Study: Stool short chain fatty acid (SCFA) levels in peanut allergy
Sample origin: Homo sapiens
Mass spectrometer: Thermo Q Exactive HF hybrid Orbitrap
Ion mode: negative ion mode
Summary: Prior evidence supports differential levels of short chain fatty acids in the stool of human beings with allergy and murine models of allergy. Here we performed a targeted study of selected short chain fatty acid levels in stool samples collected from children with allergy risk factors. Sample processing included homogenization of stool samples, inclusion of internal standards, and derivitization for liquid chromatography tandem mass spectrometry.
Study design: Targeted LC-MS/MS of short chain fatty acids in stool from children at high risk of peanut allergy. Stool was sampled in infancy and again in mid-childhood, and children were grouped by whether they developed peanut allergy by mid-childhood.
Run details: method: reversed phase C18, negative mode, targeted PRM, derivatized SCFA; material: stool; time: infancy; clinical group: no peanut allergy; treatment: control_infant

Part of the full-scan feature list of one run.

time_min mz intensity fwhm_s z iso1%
8.05 199.0022 1.8e4 4 - -
8.05 198.9224 1.5e4 4 - -
8.06 194.0568 2.3e4 4 - -
8.06 269.0058 2.1e4 3 - -
8.06 395.0207 1.7e4 3 - -
8.06 467.1259 1.6e4 2 - -
8.06 439.0214 2.3e4 4 - -
8.06 399.0103 2.3e4 7 - -
8.06 235.9908 2.3e4 11 - -
8.06 220.9132 2.0e4 6 - -
8.06 229.0105 2.0e4 28 - -
8.06 313.0323 1.7e4 5 - -
8.07 209.1121 2.4e4 4 - -
8.07 251.0153 2.3e4 4 - -
8.07 233.0041 2.0e4 5 - -
8.07 263.1578 1.9e4 3 - -
8.07 349.9381 2.2e4 6 - -
8.07 309.1403 1.9e4 1 - -
8.07 265.9510 1.9e4 2 - -
8.07 187.8885 1.4e4 9 - -
8.08 305.0341 2.2e4 4 - -
8.08 190.9934 1.9e4 3 - -
8.08 277.8773 1.6e4 5 - -
8.08 153.9325 1.6e4 6 - -
8.08 300.9027 1.5e4 5 - -
8.08 315.8338 1.3e4 3 - -
8.08 175.9682 1.0e4 4 - -
8.09 182.9211 2.3e4 4 - -
8.09 212.9955 2.0e4 50 - -
8.09 171.8305 2.0e4 3 - -
8.09 308.1259 1.5e4 2 - -
8.09 224.9960 1.2e4 4 - -
8.09 187.0384 1.0e4 4 - -
8.09 187.8733 1.0e4 3 - -
8.09 246.8867 2.2e4 85 - -
8.09 298.9965 1.8e4 1 - -
8.09 285.0009 1.7e4 1 - -
8.09 196.9216 1.7e4 68 - -
8.09 196.9840 1.5e4 5 - -
8.09 318.9796 1.3e4 1 - -
8.09 189.9208 1.3e4 5 - -
8.09 200.9978 1.2e4 5 - -
8.09 235.9924 1.2e4 3 - -
8.09 256.9858 1.1e4 2 - -
8.09 396.8920 1.1e4 4 - -
8.09 193.0503 8.7e3 2 - -
8.09 391.0023 7.4e3 3 - -
8.10 164.9282 1.5e4 2 - -
8.10 251.0152 1.3e4 4 - -
8.10 170.8327 1.3e4 4 - -
8.10 201.1130 1.3e4 5 - -
8.10 168.0296 1.3e4 5 - -
8.10 174.9259 9.3e3 3 - -
8.10 166.0140 9.3e3 3 - -
8.10 283.9475 7.5e3 3 - -
8.10 173.0814 7.1e3 3 - -
8.10 295.8823 6.6e3 1 - -
8.10 361.8730 1.5e4 4 - -
8.10 293.8853 1.5e4 4 - -
8.10 193.9319 1.1e4 4 - -
8.10 375.8788 9.9e3 4 - -
8.10 403.8793 8.9e3 3 - -
8.10 207.0048 8.8e3 1 - -
8.10 311.8342 7.4e3 3 - -
8.10 151.0393 7.1e3 2 - -
8.10 280.0943 7.1e3 2 - -
8.10 311.0167 6.9e3 2 - -
8.10 317.8308 6.4e3 3 - -
8.10 160.9348 1.8e4 5 - -
8.10 173.8286 1.5e4 2 - -
8.10 309.8570 1.2e4 3 - -
8.10 320.8916 1.2e4 3 - -
8.10 219.8629 1.1e4 2 - -
8.10 166.9263 9.1e3 3 - -
8.10 211.8308 5.6e3 2 - -
8.11 202.9863 1.9e4 3 - -
8.11 451.2714 1.4e4 2 - -
8.11 188.8872 1.4e4 5 - -
8.11 264.9349 1.2e4 3 - -
8.11 333.8988 9.6e3 3 - -
8.11 299.0270 7.0e3 2 - -
8.11 329.9557 6.2e3 2 - -
8.11 296.8908 8.9e3 3 - -
8.11 317.0234 8.6e3 3 - -
8.11 172.8297 7.1e3 2 - -
8.11 226.9275 5.7e3 2 - -
8.12 265.1094 1.4e4 3 - -
8.12 165.8939 1.3e4 3 - -
8.12 196.8851 8.6e3 2 - -
8.12 322.8873 7.9e3 3 - -
8.12 219.0086 7.8e3 2 - -
8.12 304.9180 7.2e3 2 - -
8.12 203.8442 6.6e3 2 - -
8.12 235.8620 1.9e4 14 - -
8.12 163.9407 1.1e4 3 - -
8.12 235.0037 7.1e3 2 - -
8.13 317.0567 1.7e4 3 - -
8.13 267.0103 1.4e4 4 - -
8.13 174.9982 1.1e4 2 - -
8.13 327.9746 1.1e4 4 - -
8.13 292.9871 1.1e4 4 - -
8.13 161.8934 1.0e4 4 - -
8.13 182.8996 2.3e4 69 - -
8.13 278.0787 1.1e4 1 - -
8.13 315.0080 9.8e3 4 - -
8.13 387.0107 7.8e3 2 - -
8.14 267.8485 1.8e4 5 - -
8.14 283.9138 1.4e4 5 - -
8.14 310.0019 1.3e4 3 - -
8.14 273.9189 1.2e4 4 - -
8.14 350.8590 1.0e4 5 - -
8.14 188.9328 9.8e3 2 - -
8.14 368.9998 9.8e3 3 - -
8.14 265.0110 9.7e3 3 - -
8.14 173.0026 2.4e4 40 - -
8.14 264.0630 1.7e4 2 - -
8.14 271.0217 1.6e4 5 - -
8.14 299.0165 1.5e4 5 - -
8.14 236.9793 1.3e4 4 - -
8.14 302.8994 1.2e4 3 - -
8.14 162.0190 1.5e4 5 - -
8.14 176.8837 1.3e4 5 - -
8.14 335.0143 9.1e3 3 - -
8.14 207.0248 7.3e3 2 - -
8.15 294.0987 2.3e4 4 - -
8.15 199.8049 1.2e4 4 - -
8.15 356.8314 1.2e4 4 - -
8.15 272.9808 1.1e4 4 - -
8.15 269.0059 1.7e4 3 - -
8.15 363.0294 1.6e4 9 - -
8.15 283.0215 1.6e4 7 - -
8.15 400.0151 1.5e4 2 - -
8.15 439.8892 1.1e4 5 - -
8.16 309.1403 2.0e4 1 - -
8.16 403.1134 2.0e4 3 - -
8.16 490.2003 1.7e4 2 - -
8.16 334.0257 2.4e4 4 - -
8.16 268.9860 2.1e4 6 - -
8.16 361.9987 1.7e4 3 - -
8.16 263.0046 1.6e4 3 - -
8.16 214.9948 1.4e4 26 - -
8.16 160.8414 1.3e4 34 - -
8.16 155.8734 1.2e4 13 - -
8.17 333.0353 2.0e4 3 - -
8.17 420.8421 1.9e4 28 - -
8.17 371.1070 1.9e4 3 - -
8.17 254.9902 1.7e4 5 - -
8.17 431.0166 1.7e4 3 - -
8.17 154.9180 1.6e4 4 - -
8.17 301.1237 1.5e4 4 - -
8.17 335.0340 1.9e4 4 - -
8.17 203.0136 1.7e4 7 - -
8.17 222.6886 1.6e4 3 - -
8.17 174.9968 1.4e4 5 - -
8.17 209.1121 1.4e4 4 - -
8.18 286.9965 2.4e4 54 - -
8.18 253.0108 2.4e4 4 - -
8.18 288.9921 2.2e4 4 - -
8.18 286.9089 2.1e4 5 - -
8.18 236.9991 2.1e4 6 - -
8.18 299.0164 1.9e4 3 - -
8.18 331.0228 1.7e4 7 - -
8.18 166.9073 1.5e4 24 - -
8.18 387.0103 1.4e4 2 - -
8.18 242.9899 2.0e4 15 - -
8.18 248.9996 1.6e4 3 - -
8.19 283.0017 1.7e4 62 - -
8.19 152.9962 1.5e4 2 - -
8.19 213.1041 1.5e4 21 - -
8.19 196.9840 2.1e4 5 - -
8.19 180.8992 1.5e4 13 - -
8.19 156.8941 1.5e4 47 - -
8.19 199.0068 1.4e4 62 - -
8.20 173.0226 1.3e4 2 - -
8.20 442.8950 1.1e4 7 - -
8.21 407.2811 2.3e4 2 - -
8.21 189.9208 1.6e4 4 - -
8.21 188.8873 2.0e4 5 - -
8.21 327.9745 1.2e4 60 - -
8.21 154.9180 1.0e4 55 - -
8.21 302.9915 1.0e4 8 - -
8.21 187.0067 9.5e3 9 - -
8.21 289.1663 7.7e3 2 - -
8.22 453.2867 2.4e4 2 - -
8.22 235.8628 1.8e4 2 - -
8.22 178.0505 1.3e4 60 - -
8.22 197.0757 1.1e4 20 - -
8.22 307.8911 1.0e4 20 - -
8.22 253.0308 8.8e3 18 - -
8.22 236.9793 1.5e4 23 - -
8.22 297.0372 9.5e3 60 - -
8.22 158.8924 8.8e3 61 - -
8.22 174.9140 8.6e3 4 - -
8.22 208.0726 7.8e3 45 - -
8.22 256.9858 8.2e3 14 - -
8.22 188.9328 7.3e3 26 - -
8.22 271.0416 6.9e3 34 - -
8.22 463.0234 6.5e3 2 - -
8.23 241.8923 1.7e4 60 - -
8.23 187.8732 1.2e4 13 - -
